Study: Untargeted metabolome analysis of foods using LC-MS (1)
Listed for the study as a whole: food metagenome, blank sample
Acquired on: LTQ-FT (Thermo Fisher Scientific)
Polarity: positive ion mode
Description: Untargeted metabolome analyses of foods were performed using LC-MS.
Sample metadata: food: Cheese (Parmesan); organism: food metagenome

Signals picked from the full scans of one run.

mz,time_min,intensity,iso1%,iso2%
552.419,39.70,4.0e5,-,-
740.585,39.70,3.9e5,140,-
785.613,39.70,3.8e5,-,-
583.334,39.70,3.6e5,-,-
1366.381,39.70,3.4e5,-,-
785.704,39.70,3.2e5,-,-
424.939,39.70,3.2e5,-,-
720.312,39.70,3.2e5,-,-
741.085,39.70,3.1e5,-,-
1080.092,39.70,3.1e5,-,-
841.119,39.70,3.1e5,-,-
394.586,39.70,3.0e5,-,-
483.072,39.70,3.0e5,-,-
897.512,39.70,2.9e5,-,-
610.560,39.70,2.9e5,-,-
520.715,39.70,2.8e5,-,-
846.071,39.70,2.8e5,-,-
562.070,39.70,2.7e5,-,-
959.970,39.70,2.7e5,-,-
728.664,39.70,2.7e5,-,-
1080.343,39.70,2.6e5,-,-
621.263,39.73,1.3e6,-,-
523.426,39.73,1.1e6,-,-
569.741,39.73,8.1e5,-,-
614.740,39.73,5.7e5,-,-
1079.843,39.73,5.7e5,-,-
759.988,39.73,5.7e5,-,-
836.641,39.73,5.0e5,-,-
836.240,39.73,4.9e5,-,-
612.643,39.73,4.8e5,-,-
1120.600,39.73,4.5e5,-,-
298.814,39.73,4.2e5,-,-
696.872,39.73,3.7e5,-,-
199.213,39.73,3.6e5,-,-
886.751,39.73,3.5e5,-,-
523.677,39.73,3.5e5,-,-
864.075,39.73,3.3e5,-,-
348.788,39.73,3.2e5,-,-
713.407,39.73,3.2e5,-,-
299.029,39.73,3.2e5,-,-
788.557,39.73,3.1e5,-,-
836.842,39.73,3.1e5,-,-
785.795,39.73,3.0e5,-,-
615.794,39.73,2.8e5,-,-
1353.993,39.73,2.8e5,-,-
199.356,39.73,2.7e5,-,-
788.335,39.73,2.7e5,-,-
920.678,39.73,2.7e5,-,-
836.206,39.73,2.7e5,-,-
523.050,39.76,1.3e6,58,-
348.616,39.76,1.3e6,-,-
232.415,39.76,1.2e6,-,-
348.699,39.76,1.0e6,-,-
232.471,39.76,9.4e5,-,-
348.532,39.76,8.7e5,37,-
232.360,39.76,7.6e5,-,-
854.862,39.76,6.6e5,-,-
298.886,39.76,6.0e5,-,-
348.783,39.76,6.0e5,-,-
348.621,39.76,5.9e5,-,-
418.239,39.76,5.5e5,-,-
232.527,39.76,5.3e5,-,-
199.261,39.76,5.2e5,-,-
642.642,39.76,5.0e5,-,-
298.957,39.76,4.9e5,-,-
418.339,39.76,4.8e5,-,-
278.833,39.76,4.8e5,-,-
330.174,39.76,4.8e5,46,-
348.705,39.76,4.7e5,-,-
279.171,39.76,4.7e5,-,-
684.091,39.76,4.7e5,-,-
199.309,39.76,4.3e5,-,-
348.538,39.76,4.1e5,-,-
278.900,39.76,4.1e5,-,-
888.703,39.76,4.1e5,-,-
683.186,39.76,3.9e5,-,-
418.139,39.76,3.7e5,-,-
1380.950,39.76,3.3e5,-,-
278.767,39.76,3.2e5,-,-
1013.287,39.76,3.2e5,-,-
298.890,39.76,2.9e5,-,-
621.810,39.78,8.3e5,-,-
522.924,39.78,7.4e5,-,-
697.017,39.78,6.7e5,92,-
697.184,39.78,6.5e5,67,-
1139.316,39.78,5.9e5,-,-
740.753,39.78,5.2e5,-,-
588.754,39.78,4.7e5,-,-
675.749,39.78,3.4e5,-,-
621.991,39.78,3.3e5,-,-
1079.592,39.78,3.2e5,-,-
1125.869,39.78,2.9e5,-,-
570.075,39.78,2.9e5,-,-
560.754,39.78,2.9e5,-,-
1138.147,39.81,1.0e6,73,-
690.502,39.81,5.8e5,-,-
561.192,39.81,5.7e5,-,-
960.192,39.81,5.0e5,-,-
613.784,39.81,4.9e5,-,-
747.081,39.81,4.5e5,-,-
789.140,39.81,4.4e5,-,-
621.899,39.81,4.2e5,-,-
677.023,39.81,4.1e5,-,-
886.876,39.81,4.1e5,-,-
760.101,39.81,4.0e5,-,-
1366.182,39.81,3.6e5,-,-
1366.581,39.81,3.4e5,-,-
1365.981,39.81,3.2e5,-,-
888.499,39.81,3.1e5,-,-
671.957,39.81,2.9e5,-,-
1139.484,39.81,2.7e5,-,-
976.842,39.84,7.2e5,-,-
758.987,39.84,6.5e5,-,-
683.189,39.84,4.5e5,-,-
854.072,39.84,3.5e5,-,-
720.479,39.84,2.8e5,-,-
863.976,39.84,2.8e5,-,-
569.910,39.87,1.0e6,-,-
642.368,39.87,9.8e5,-,-
569.992,39.87,5.4e5,-,-
864.173,39.87,4.4e5,-,-
690.486,39.87,4.3e5,-,-
708.905,39.87,3.7e5,47,-
975.933,39.87,2.7e5,-,-
854.736,39.90,1.4e6,-,-
569.825,39.90,9.9e5,-,-
683.990,39.90,8.0e5,-,-
759.990,39.90,5.3e5,-,-
540.341,39.90,4.1e5,-,-
613.771,39.90,3.6e5,-,-
526.070,39.90,3.3e5,-,-
788.446,39.90,3.2e5,-,-
708.737,39.90,3.1e5,68,-
683.288,39.92,1.5e6,-,-
569.742,39.92,1.2e6,-,-
621.901,39.92,6.1e5,-,-
854.199,39.92,3.4e5,-,-
976.699,39.95,1.2e6,-,-
975.556,39.95,3.8e5,-,-
1008.422,39.95,3.5e5,-,-
1013.429,39.95,3.5e5,-,-
887.002,39.95,3.1e5,-,-
976.077,39.95,3.0e5,-,-
684.190,39.95,2.9e5,-,-
487.992,39.95,2.8e5,-,-
569.658,39.98,7.5e5,-,-
690.493,40.04,3.7e5,-,-
569.910,40.09,3.2e5,-,-
570.798,40.12,6.5e5,56,-
1010.699,40.15,2.7e5,-,-
964.018,40.17,9.4e5,110,-
665.353,40.29,2.9e5,28,-
686.744,40.32,9.3e5,-,-
785.280,40.32,6.3e5,-,-
784.422,40.32,3.4e5,-,-
785.137,40.35,1.3e6,-,-
915.992,40.35,5.8e5,-,-
785.424,40.35,3.6e5,-,-
1098.390,40.35,3.5e5,-,-
687.246,40.35,3.0e5,-,-
1098.590,40.35,2.9e5,-,-
915.158,40.37,1.3e6,166,-
604.998,40.37,1.2e6,100,-
686.869,40.37,1.1e6,-,-
686.619,40.37,6.2e5,83,-
610.663,40.37,3.7e5,-,-
914.991,40.37,3.4e5,-,-
686.995,40.40,7.7e5,-,-
819.297,40.40,4.5e5,-,-
610.551,40.40,3.3e5,-,-
610.440,40.40,3.1e5,79,-
679.043,40.40,3.0e5,71,-
819.440,40.43,4.2e5,-,-
819.584,40.43,3.7e5,-,-
509.784,40.43,3.2e5,-,-
574.727,40.46,1.0e6,-,-
574.527,40.46,5.0e5,12,-
574.928,40.49,7.3e5,-,-
575.128,40.49,5.3e5,-,-
243.134,40.55,2.9e5,12,-
485.261,40.57,3.9e5,23,-
243.134,40.62,2.7e5,-,-
279.170,40.65,6.9e5,-,-
804.912,40.65,4.6e5,80,-
536.944,40.69,7.1e5,92,-
1007.525,40.84,1.1e6,120,-
852.291,40.84,9.2e5,6,-
730.679,40.84,7.6e5,-,-
279.170,40.87,1.2e6,12,-
852.625,40.87,6.5e5,-,-
730.822,40.87,6.3e5,-,-
852.124,40.87,5.6e5,161,-
730.965,40.87,4.7e5,-,-
730.535,40.87,4.2e5,-,-
735.398,40.87,2.9e5,-,-
731.108,40.87,2.8e5,-,-
857.964,40.89,3.2e5,-,-
857.463,40.89,3.1e5,129,-
857.629,40.92,4.8e5,-,-
279.170,40.98,1.3e6,-,-
